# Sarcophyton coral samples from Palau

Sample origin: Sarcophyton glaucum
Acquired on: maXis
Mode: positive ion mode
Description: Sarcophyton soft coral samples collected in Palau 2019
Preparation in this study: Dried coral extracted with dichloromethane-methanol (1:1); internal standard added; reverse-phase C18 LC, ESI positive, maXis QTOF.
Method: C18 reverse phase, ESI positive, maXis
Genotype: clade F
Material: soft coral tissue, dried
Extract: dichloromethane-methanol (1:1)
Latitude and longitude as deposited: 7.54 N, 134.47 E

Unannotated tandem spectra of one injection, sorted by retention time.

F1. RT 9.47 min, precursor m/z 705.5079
449.2639 19
450.2623 8
451.2764 14
452.2767 4
603.4439 4
631.4379 7
632.4409 3
702.4828 15
703.4915 100
705.5051 51

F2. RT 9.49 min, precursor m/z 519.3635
237.1296 8
407.2328 18
475.3366 4
500.4771 5
517.3830 100
519.3636 86

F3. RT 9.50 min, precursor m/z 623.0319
331.9433 8
351.9500 6
355.1782 5
369.1965 13
393.9629 20
413.9711 12
415.9659 10
455.9828 14
475.9894 17
477.9830 28
540.0045 77
541.0049 8
558.0160 21
623.0306 100

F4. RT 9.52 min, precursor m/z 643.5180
262.2386 67
263.2420 13
264.2534 5
280.2505 28
500.4795 94
501.4832 38
502.4899 10
518.4901 100
519.4945 34
520.4994 14
625.5073 5
640.4528 16
640.9488 9
641.4487 11

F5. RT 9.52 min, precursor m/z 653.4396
207.0821 4
276.2546 4
293.1733 4
337.1676 57
338.1724 12
339.1838 4
397.1914 75
398.1953 20
399.2024 6
532.5049 4
593.4165 19
594.4186 8
650.5364 4
653.4388 100

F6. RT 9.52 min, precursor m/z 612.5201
84.9943 15
177.1423 7
297.1927 25
339.1840 6
353.1656 11
355.1776 14
357.1945 15
359.2120 12
502.3096 22
557.4507 8
609.4168 29
610.4177 23
610.4947 9
612.5191 100

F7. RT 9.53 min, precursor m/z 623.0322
289.9319 6
331.9449 7
369.1925 7
393.9622 12
413.9714 11
415.9674 10
455.9822 11
475.9910 18
477.9855 35
540.0047 88
541.0063 13
558.0134 25
621.4440 8
623.0325 100

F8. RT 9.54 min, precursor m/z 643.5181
262.2383 66
263.2421 14
280.2503 28
281.2528 5
339.1831 13
355.1799 13
500.4791 100
501.4826 42
502.4878 11
518.4898 94
519.4936 35
520.5020 19
640.4504 12
641.4260 12

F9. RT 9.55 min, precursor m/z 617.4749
301.2027 5
333.1964 4
359.2110 5
361.2285 10
393.9645 4
477.9862 5
502.3102 11
540.0031 10
557.4522 20
558.0156 4
558.4556 7
614.4408 52
615.4465 34
617.4748 100

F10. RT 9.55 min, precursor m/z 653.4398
84.9942 16
336.3167 28
337.1655 43
339.1830 14
397.1909 55
399.2082 17
514.4977 19
532.5051 30
593.4209 14
594.4193 15
650.5344 37
651.4374 18
651.5391 31
653.4381 100

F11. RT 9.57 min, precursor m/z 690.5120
152.0434 2
275.1834 2
374.2955 15
375.2974 4
376.3108 2
438.2966 34
439.2994 8
440.2994 2
626.5125 27
627.5168 13
628.5219 3
687.4853 5
688.4849 2
690.5123 100

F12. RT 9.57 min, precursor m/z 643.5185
262.2381 70
263.2411 15
280.2501 25
337.1672 10
355.1780 10
500.4796 96
501.4833 36
502.4923 12
518.4902 100
519.4929 37
520.5029 17
640.4567 9
641.4256 12
641.4666 10

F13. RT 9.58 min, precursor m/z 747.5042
184.0518 100
185.0555 4
491.2594 8
497.3057 12
498.3093 4
690.5108 5
745.5814 3
747.5042 85

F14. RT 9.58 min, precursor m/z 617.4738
359.2100 10
361.2253 13
393.9635 6
413.9740 7
477.9859 11
502.3095 9
540.0027 31
557.4512 17
558.0152 10
558.4592 6
614.4401 52
614.5283 6
615.4517 41
617.4753 100

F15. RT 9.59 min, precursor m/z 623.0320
331.9441 10
351.9518 9
369.1959 63
370.1991 14
393.9638 18
413.9707 11
415.9674 8
455.9836 16
475.9913 17
477.9853 28
540.0036 87
541.0099 11
558.0143 24
623.0329 100

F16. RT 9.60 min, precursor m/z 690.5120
152.0432 1
275.1831 1
374.2945 18
375.2971 5
376.3078 2
438.2965 38
439.3000 10
440.2974 3
451.2766 3
626.5116 31
627.5152 13
628.5174 3
687.4810 2
690.5114 100

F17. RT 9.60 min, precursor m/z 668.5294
90.0045 4
108.0174 22
147.9885 6
334.2991 6
352.3121 100
353.3159 22
354.3179 3
398.3002 4
416.3130 29
417.3165 8
540.4709 5
558.4826 6
665.5005 6
666.5076 3

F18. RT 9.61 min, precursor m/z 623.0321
331.9435 7
351.9494 7
369.1944 30
393.9631 17
413.9691 9
415.9658 12
455.9814 13
475.9868 10
477.9856 27
540.0045 72
541.0048 10
558.0167 22
621.4301 5
623.0316 100

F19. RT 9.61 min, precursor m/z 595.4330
123.0148 3
323.1892 4
337.1673 16
338.1762 6
339.1829 100
340.1853 26
341.1954 25
342.2028 5
343.2140 7
497.2752 4
577.4218 7
592.6716 5
593.4143 26
595.4321 77

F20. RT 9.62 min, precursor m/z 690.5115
374.2968 23
377.2009 5
438.2962 43
439.2961 9
440.2982 4
449.2607 10
451.2768 25
452.2805 6
619.4352 6
626.5102 30
627.5128 14
687.4820 15
688.4872 10
690.5124 100

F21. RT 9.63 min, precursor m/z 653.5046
137.0338 13
276.2569 4
337.1669 22
338.1725 5
371.2299 5
397.1922 26
398.1943 7
514.4920 4
532.5054 7
593.4210 8
594.4197 4
650.5379 7
651.5355 4
653.4962 100

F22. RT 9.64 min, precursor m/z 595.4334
133.0754 6
323.1854 15
337.1681 17
338.1678 7
339.1824 100
340.1866 17
341.1995 24
343.2153 7
367.1802 5
537.4249 6
592.6733 6
593.4200 32
593.5028 8
595.4322 76

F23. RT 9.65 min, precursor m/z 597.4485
323.1876 6
338.1730 2
339.1829 53
340.1864 11
341.1994 14
342.2022 2
343.2154 8
345.2278 4
355.1848 2
367.1806 2
537.4224 5
594.4189 4
595.4325 42
597.4475 100

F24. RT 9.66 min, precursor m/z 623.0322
331.9422 7
339.1820 5
369.1956 37
393.9619 14
413.9686 8
415.9650 9
455.9817 14
475.9875 16
477.9860 23
540.0037 69
541.0081 9
558.0142 22
621.4394 6
623.0323 100

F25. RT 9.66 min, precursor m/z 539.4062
119.0561 3
133.0746 3
145.0751 3
157.0780 2
159.0930 3
171.0934 3
185.1126 3
199.1285 3
282.2662 6
283.1545 16
284.1572 3
536.6141 6
537.6077 3
539.4056 100

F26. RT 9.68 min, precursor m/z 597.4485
285.2062 2
339.1841 19
340.1869 3
341.1987 10
342.2063 1
343.2151 4
344.2166 1
345.2313 9
346.2326 1
537.4244 10
538.4293 5
594.4258 4
595.4318 20
597.4479 100

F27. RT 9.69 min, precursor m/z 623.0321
331.9465 7
353.9452 6
369.1952 8
393.9641 14
413.9707 11
415.9662 10
455.9840 14
475.9889 17
477.9843 28
540.0048 84
541.0100 11
558.0150 24
619.4824 5
623.0316 100

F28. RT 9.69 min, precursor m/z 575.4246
121.0744 1
147.0945 1
159.0946 1
237.1283 2
295.1767 8
317.1614 1
317.1959 2
323.1898 3
325.2048 5
326.2031 1
533.3846 2
572.4383 2
573.4415 9
575.4267 100

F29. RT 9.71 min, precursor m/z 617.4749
301.2024 7
359.2124 7
361.2267 26
362.2300 6
393.9616 4
455.9845 4
477.9849 5
540.0037 15
557.4522 16
558.0158 4
558.4562 6
614.4487 5
615.4582 34
617.4740 100

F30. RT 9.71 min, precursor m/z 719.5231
184.0514 9
377.2053 7
449.2605 20
450.2637 4
451.2768 16
452.2805 5
465.2574 18
571.4716 5
617.4553 4
645.4491 5
646.4539 4
716.5319 9
717.5084 100
719.5222 80

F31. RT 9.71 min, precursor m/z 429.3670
123.0117 6
149.0706 7
150.0739 7
163.0910 14
165.0674 100
166.0711 9
175.0922 8
177.0693 28
191.0855 16
205.1050 22
219.1166 8
303.2173 5
427.2945 16
429.3661 12

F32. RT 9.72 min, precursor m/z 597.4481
133.0748 3
277.1646 5
323.1860 7
339.1834 48
340.1873 14
341.1989 60
342.2013 11
343.2152 18
344.2183 6
345.2296 4
594.4225 8
595.3058 4
595.4315 85
597.4482 100

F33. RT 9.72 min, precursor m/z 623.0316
289.9302 6
351.9521 6
393.9631 14
413.9712 11
415.9664 11
455.9817 17
457.9766 6
475.9915 18
477.9842 33
540.0052 79
541.0082 10
558.0156 22
621.4268 6
623.0323 100

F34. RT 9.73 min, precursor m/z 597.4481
109.0713 3
173.1096 4
277.1704 5
283.1916 3
323.1887 4
339.1834 74
340.1885 16
341.1981 70
342.2024 18
343.2138 21
345.2286 5
594.4175 8
595.4314 89
597.4471 100

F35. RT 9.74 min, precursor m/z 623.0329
331.9440 9
367.1779 5
393.9627 17
413.9708 11
415.9647 7
455.9848 15
457.9846 5
475.9893 16
477.9862 27
540.0034 80
541.0084 11
558.0128 28
621.4158 6
623.0310 100

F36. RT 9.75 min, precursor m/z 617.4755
301.2029 8
359.2121 16
361.2256 32
393.9614 8
455.9861 10
475.9904 12
477.9863 16
540.0020 54
557.4506 30
558.0156 16
558.4551 9
614.4502 13
615.4594 75
617.4753 100

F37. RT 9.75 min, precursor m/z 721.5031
184.0514 18
463.2391 15
465.2563 20
466.2568 8
557.3949 6
569.4561 28
570.4561 11
571.4669 30
572.4738 12
579.4334 6
718.5211 12
718.5585 10
719.4937 53
721.5015 100

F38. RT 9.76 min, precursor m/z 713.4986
184.0516 6
349.1878 6
369.1971 21
370.2011 4
387.2055 2
429.2179 8
430.2130 2
454.2942 2
646.5394 2
653.4830 4
654.4759 3
710.5412 9
711.5411 38
713.4980 100

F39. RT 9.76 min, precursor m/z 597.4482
277.1647 7
323.1901 5
325.2010 3
338.1713 4
339.1848 39
340.1889 6
341.1988 52
342.2027 15
343.2143 22
344.2145 4
581.4533 3
594.4312 6
595.4322 61
597.4471 100

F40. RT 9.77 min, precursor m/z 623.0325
331.9447 8
351.9496 8
367.1774 7
393.9621 15
413.9701 12
415.9673 12
455.9800 11
475.9916 15
477.9839 35
540.0034 87
541.0106 8
558.0162 27
621.4474 7
623.0303 100

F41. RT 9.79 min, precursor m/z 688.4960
368.2472 19
369.2537 6
432.2486 100
433.2531 24
434.2489 7
688.4939 9

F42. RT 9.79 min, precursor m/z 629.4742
169.0762 3
325.2007 4
371.2107 12
372.2097 3
373.2256 74
374.2299 17
375.2290 4
521.3066 3
571.4648 3
626.4435 7
626.5341 7
627.4603 37
627.5264 6
629.4755 100

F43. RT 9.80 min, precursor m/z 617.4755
301.2036 5
359.2151 11
361.2261 13
393.9619 9
455.9814 7
475.9905 7
477.9864 12
540.0042 37
557.4537 33
558.0147 13
558.4589 12
614.4463 37
615.4580 100
617.4738 100

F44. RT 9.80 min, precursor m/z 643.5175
262.2386 50
264.2558 21
280.2502 33
385.2286 12
500.4799 88
501.4854 31
502.4923 33
518.4911 90
519.4926 24
520.5090 28
521.5059 12
581.4565 15
640.4801 22
641.4734 100

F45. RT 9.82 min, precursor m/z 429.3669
137.0692 5
149.0718 11
163.0880 14
165.0678 100
166.0718 9
167.0478 6
177.0695 16
191.0869 14
201.1081 5
205.1035 16
219.1193 9
233.1376 7
427.2952 5
429.3660 15

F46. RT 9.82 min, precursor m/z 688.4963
234.1302 8
368.2469 35
369.2484 11
432.2480 100
433.2521 33
434.2502 7
624.4960 34
625.4984 17
685.4407 8
685.4791 8
685.5327 6
686.4585 5
686.5115 5
688.4954 94

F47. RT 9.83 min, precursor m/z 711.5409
108.0179 2
135.0888 3
165.0676 2
319.1754 2
346.2630 3
429.2805 2
451.2780 3
452.2802 4
495.2619 2
663.4652 2
707.5278 3
708.5272 32
709.5307 16
711.5395 100

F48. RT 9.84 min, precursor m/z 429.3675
137.0693 6
149.0712 13
163.0880 18
165.0679 100
166.0717 14
167.0467 4
175.0902 5
177.0692 17
187.0884 4
191.0869 16
205.1027 18
219.1186 7
233.1373 5
429.3669 13

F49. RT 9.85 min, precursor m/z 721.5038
160.9987 5
172.9982 3
315.2171 9
327.2187 4
463.2408 7
465.2551 41
466.2606 14
569.4525 46
570.4564 17
571.4686 100
572.4715 44
573.4762 7
719.4891 35
721.5023 81

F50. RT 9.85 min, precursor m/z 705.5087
137.0316 2
377.1991 1
448.2441 1
449.2604 18
450.2642 5
451.2774 21
452.2801 6
453.2864 1
605.4628 1
633.4445 2
702.5297 1
703.4998 2
703.5421 1
705.5084 100

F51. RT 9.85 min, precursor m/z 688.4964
137.0329 32
177.0690 9
234.1289 8
271.1541 8
325.2057 8
368.2468 36
411.2821 12
432.2483 100
433.2520 30
624.4967 25
625.4962 13
685.4534 10
686.4500 9
688.4939 98

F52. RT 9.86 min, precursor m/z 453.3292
119.0581 4
137.0323 5
181.0631 4
187.0159 100
188.0186 12
205.0259 4
207.0813 5
226.1973 4
237.0933 4
267.1013 6
349.1593 4
393.2144 5
451.2136 5
453.3288 14

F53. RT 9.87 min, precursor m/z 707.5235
377.1982 1
449.2610 7
450.2657 2
451.2770 23
452.2815 6
633.4471 2
705.5078 40
707.5231 100

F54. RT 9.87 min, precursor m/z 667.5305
137.0333 100
138.0368 9
153.1031 8
175.0524 15
175.1261 10
177.0689 23
189.0699 19
189.1436 9
203.0878 16
215.0882 8
271.1559 13
325.2054 14
411.2832 44
412.2860 14

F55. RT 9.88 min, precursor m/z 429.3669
137.0682 5
149.0711 8
163.0878 18
165.0675 100
166.0710 7
175.0891 7
177.0684 19
177.1066 5
189.1046 5
191.0858 12
205.1025 16
219.1196 6
233.1378 4
429.3661 15

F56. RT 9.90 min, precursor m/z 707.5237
377.2013 4
449.2604 12
450.2661 4
451.2767 25
452.2807 7
633.4498 4
705.5083 62
707.5235 100

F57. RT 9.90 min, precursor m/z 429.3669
137.0697 6
149.0718 10
163.0893 15
165.0679 100
166.0717 9
175.0904 5
177.0695 14
179.0843 5
191.0852 18
205.1032 14
219.1188 9
233.1352 4
427.3005 4
429.3651 9

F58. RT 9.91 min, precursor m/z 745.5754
137.0335 100
175.0538 26
177.0688 26
184.0522 76
189.0706 25
203.0878 26
271.1542 13
325.2067 17
393.2675 11
409.2665 15
411.2825 34
412.2868 12
742.5426 17
743.5529 17

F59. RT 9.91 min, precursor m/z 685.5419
137.0333 100
175.0546 27
177.0691 20
189.0705 21
203.0862 22
215.0918 11
368.2484 51
409.2651 13
411.2831 33
432.2487 98
433.2520 19
624.4938 34
625.5057 17
683.5176 17

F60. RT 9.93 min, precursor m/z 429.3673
149.0730 11
163.0889 22
165.0674 100
166.0719 18
175.0893 11
177.0675 15
177.1036 7
191.0867 22
201.1089 7
205.1024 17
219.1222 9
233.1361 6
427.2989 13
429.3656 15

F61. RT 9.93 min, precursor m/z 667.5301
108.0167 25
135.0901 50
137.0325 100
147.9872 62
177.0693 22
271.1556 28
346.2675 39
411.2840 58
540.4724 47
541.4745 24
542.4847 28
558.4858 36
560.4965 28
665.4921 65

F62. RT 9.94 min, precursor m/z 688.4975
137.0323 9
319.1783 5
368.2466 29
369.2506 10
411.2892 4
432.2491 66
433.2568 24
434.2614 5
624.4965 19
625.4985 14
685.4849 18
686.4374 6
686.4963 10
688.4972 100

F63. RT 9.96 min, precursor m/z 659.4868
283.1898 2
343.2139 22
344.2206 4
403.2390 54
404.2425 14
405.2486 4
514.4952 3
532.5011 2
597.4510 4
599.4648 19
600.4675 9
656.4839 3
657.4738 8
659.4861 100

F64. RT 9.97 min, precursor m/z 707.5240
334.3004 7
377.1922 7
394.3235 4
448.2481 7
449.2608 17
450.2623 8
451.2758 25
452.2740 13
453.2758 6
633.4468 4
704.5194 12
704.5795 9
705.5086 86
707.5259 100

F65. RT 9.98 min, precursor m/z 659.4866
341.2019 3
343.2147 23
344.2215 4
403.2391 58
404.2408 14
597.4469 2
599.4664 12
600.4691 5
656.4958 4
657.5085 7
659.4871 100

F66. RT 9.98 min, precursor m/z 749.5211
184.0519 33
185.0551 5
325.2064 4
493.2737 7
497.3036 12
498.3126 5
579.4367 6
581.4529 17
582.4559 4
746.5559 3
746.6025 7
747.5077 7
747.5591 5
749.5219 100

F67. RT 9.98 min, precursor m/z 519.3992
111.0491 3
147.0938 3
159.0929 3
161.1101 3
171.0934 3
213.1455 8
237.0932 3
237.1283 12
269.2105 11
391.2032 3
516.3563 3
516.4055 4
517.3625 8
519.3998 100

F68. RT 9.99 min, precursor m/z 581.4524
159.0943 4
173.1109 5
267.1967 4
323.1866 22
325.2035 58
326.2061 14
326.2361 5
327.2199 18
328.2209 6
329.2341 4
578.4360 9
578.5846 7
579.4367 57
581.4518 100

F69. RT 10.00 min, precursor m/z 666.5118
147.9887 4
289.2020 2
355.2155 10
374.2954 17
375.3013 4
438.2960 37
439.3010 12
440.2948 3
560.4946 2
602.5106 28
603.5132 13
611.4637 10
663.4941 4
666.5117 100

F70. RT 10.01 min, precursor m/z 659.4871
343.2141 18
344.2159 4
403.2392 46
404.2428 11
405.2494 3
539.4373 3
599.4626 21
600.4632 10
601.4773 3
656.4574 2
656.5015 4
657.3736 3
657.5057 13
659.4869 100

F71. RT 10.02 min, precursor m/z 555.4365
93.0389 2
133.0743 2
181.0654 2
197.1128 2
245.1341 6
296.3188 5
299.1860 44
300.1895 11
325.2040 6
552.6154 8
553.2691 2
553.4238 12
553.6094 3
555.4359 100

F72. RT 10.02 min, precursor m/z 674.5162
355.2151 30
356.2184 8
358.2989 12
359.3033 3
422.3002 35
423.3050 9
610.5162 27
611.4645 29
611.5197 13
612.4678 16
613.4716 4
671.4871 14
672.4911 8
674.5159 100

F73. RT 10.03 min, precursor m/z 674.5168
355.2148 21
356.2180 5
358.2987 16
359.3041 4
360.3111 3
422.3004 44
423.3033 11
610.5176 35
611.4649 17
611.5190 13
612.4686 8
671.4897 6
672.4913 4
674.5167 100

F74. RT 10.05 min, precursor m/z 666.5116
147.9885 35
253.0570 15
352.3131 31
355.2173 19
374.2908 12
375.2991 12
438.2960 45
602.5126 31
603.5153 14
611.4664 26
612.4971 48
613.5026 17
663.4802 22
666.5109 100

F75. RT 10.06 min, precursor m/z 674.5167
355.2165 7
357.2292 3
358.2998 13
359.3035 4
422.2995 43
423.3056 9
610.5176 33
611.4660 6
611.5193 16
612.4933 7
613.4949 9
671.4839 5
672.4782 4
674.5156 100

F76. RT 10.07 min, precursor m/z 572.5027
107.0550 26
109.0701 30
119.0571 37
133.0730 35
159.0927 37
257.2106 78
274.2415 47
280.2528 100
303.2154 48
317.1985 31
319.2125 29
554.4928 32
569.4203 69
570.4230 66

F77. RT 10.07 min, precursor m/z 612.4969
133.0766 7
173.1088 6
341.2039 7
353.1976 9
355.2140 15
357.1963 8
357.2301 7
553.4196 7
609.3409 12
609.4464 28
609.6729 15
610.3447 7
610.4609 17
612.4943 100

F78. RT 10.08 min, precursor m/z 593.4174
337.1671 100
338.1711 24
339.1762 5
593.4169 15

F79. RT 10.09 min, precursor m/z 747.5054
184.0520 18
205.0680 4
233.0647 7
251.0759 30
252.0810 4
269.0873 20
575.3563 5
635.3755 5
684.5125 6
687.4821 15
688.4903 7
744.5408 37
745.5467 23
747.5051 100

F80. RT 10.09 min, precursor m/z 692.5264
370.2648 2
374.2961 9
375.2962 2
434.2639 3
438.2968 27
439.3038 6
440.2958 3
626.5103 2
628.5278 27
629.5300 10
630.5331 3
689.5004 3
690.5093 11
692.5250 100

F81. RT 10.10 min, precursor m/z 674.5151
352.3128 19
353.3175 15
357.2310 55
358.2351 10
358.2996 13
422.3017 34
423.3043 13
610.5186 23
613.4796 76
614.4824 27
615.4886 10
671.4828 12
672.4984 10
674.5151 100

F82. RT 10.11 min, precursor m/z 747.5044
184.0522 9
233.0647 9
251.0754 27
252.0795 4
269.0880 29
270.0931 5
308.1354 5
575.3566 6
684.5161 4
687.4795 16
688.4842 7
744.5411 36
745.5455 21
747.5052 100

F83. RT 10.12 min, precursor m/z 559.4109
107.0544 4
131.0587 3
133.0750 6
145.0767 5
147.0909 3
157.0778 3
159.0940 3
173.1107 4
275.1847 3
301.2013 6
307.1923 7
556.4418 5
557.4514 22
559.4106 100

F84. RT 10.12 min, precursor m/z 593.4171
133.0748 4
145.0762 3
325.2022 4
337.1672 100
338.1696 19
339.1802 14
340.1852 5
341.1986 8
590.4352 5
590.4842 5
591.3691 4
591.4288 9
591.4797 5
593.4185 22

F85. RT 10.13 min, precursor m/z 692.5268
135.0900 3
370.2650 7
374.2945 12
375.3022 4
434.2641 7
438.2962 32
439.2986 6
559.4129 5
626.5121 9
628.5273 23
629.5275 11
689.4781 18
690.5061 33
692.5260 100

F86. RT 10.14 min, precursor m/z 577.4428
237.1291 1
253.1250 1
267.1955 1
295.1754 9
296.1793 1
321.1736 1
323.1868 3
325.2043 2
535.3945 2
536.4005 1
574.4535 1
575.4152 1
575.4622 2
577.4425 100

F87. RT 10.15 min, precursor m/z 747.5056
184.0519 15
205.0664 6
251.0757 44
252.0783 8
269.0886 17
308.1378 7
493.2878 11
635.3751 7
684.5156 10
685.5237 7
687.4817 10
744.5413 82
745.5435 54
747.5054 100

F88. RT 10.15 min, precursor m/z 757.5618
177.0677 3
184.0525 4
299.0492 2
374.2959 2
469.3072 6
470.3122 2
471.3244 21
472.3239 4
498.3159 3
754.5715 9
755.4639 2
755.5726 9
755.6721 2
757.5618 100

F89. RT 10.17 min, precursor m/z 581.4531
159.0932 4
211.1286 3
307.1903 7
323.1876 7
325.2029 100
326.2065 25
327.2158 7
578.4456 25
579.4407 25
581.4523 47

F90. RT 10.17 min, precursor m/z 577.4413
133.0761 3
147.0927 3
159.0934 3
267.1968 5
295.1744 5
307.1905 8
321.1701 4
323.1876 15
325.2029 100
326.2040 3
575.4254 5
575.4583 5
577.4407 54

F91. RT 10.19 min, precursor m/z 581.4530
307.1911 8
325.2029 100
326.2059 22
579.4367 6
581.4525 39
